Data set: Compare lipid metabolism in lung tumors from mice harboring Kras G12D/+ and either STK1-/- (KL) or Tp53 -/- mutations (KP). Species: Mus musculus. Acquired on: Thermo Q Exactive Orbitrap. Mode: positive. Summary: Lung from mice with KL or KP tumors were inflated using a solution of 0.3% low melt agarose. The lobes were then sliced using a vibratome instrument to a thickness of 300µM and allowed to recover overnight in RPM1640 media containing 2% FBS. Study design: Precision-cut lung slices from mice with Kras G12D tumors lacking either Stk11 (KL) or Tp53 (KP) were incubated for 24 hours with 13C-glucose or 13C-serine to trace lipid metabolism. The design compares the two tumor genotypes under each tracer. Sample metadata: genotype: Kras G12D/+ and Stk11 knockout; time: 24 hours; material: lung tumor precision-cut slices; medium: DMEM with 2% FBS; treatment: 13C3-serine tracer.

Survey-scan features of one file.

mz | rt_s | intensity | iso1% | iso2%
893.777 | 768 | 7.6e5 | - | -
1484.139 | 768 | 6.6e5 | - | -
913.841 | 768 | 6.0e5 | - | -
1584.233 | 768 | 5.6e6 | 94 | 43
606.554 | 768 | 2.1e6 | 27 | -
515.413 | 768 | 9.7e5 | - | -
605.539 | 768 | 6.6e5 | - | -
1542.184 | 769 | 4.7e6 | 76 | 44
1566.183 | 769 | 2.5e6 | 86 | -
1492.130 | 769 | 2.1e6 | 120 | 96
1524.137 | 769 | 1.8e6 | 93 | 52
826.572 | 769 | 1.2e6 | 83 | -
1612.255 | 769 | 8.4e5 | - | -
532.439 | 769 | 6.6e5 | - | -
1534.176 | 769 | 5.5e6 | 92 | 57
1500.135 | 769 | 2.2e6 | 119 | 66
710.562 | 769 | 1.2e6 | - | -
1533.147 | 769 | 9.7e5 | - | -
1539.220 | 769 | 9.2e5 | 92 | -
1510.166 | 769 | 5.9e5 | - | -
1560.231 | 770 | 4.6e6 | 96 | 41
605.550 | 770 | 4.3e6 | - | -
1522.178 | 770 | 3.9e6 | 82 | -
1573.262 | 770 | 3.8e6 | 86 | -
592.566 | 770 | 1.5e6 | 39 | -
1554.224 | 770 | 8.3e5 | - | -
1596.315 | 770 | 7.6e5 | 155 | -
614.559 | 770 | 6.9e5 | - | -
575.504 | 770 | 6.7e5 | - | -
574.556 | 770 | 1.8e6 | 47 | -
775.631 | 770 | 1.6e6 | - | -
1610.246 | 770 | 1.3e6 | 89 | -
1563.222 | 770 | 1.2e6 | 84 | -
1544.154 | 770 | 1.1e6 | - | -
1519.185 | 770 | 1.1e6 | - | -
830.647 | 770 | 6.8e5 | - | -
846.600 | 770 | 6.5e5 | - | -
808.666 | 771 | 4.7e6 | 51 | 24
769.622 | 771 | 4.4e6 | 48 | -
1584.190 | 771 | 1.6e6 | 138 | 93
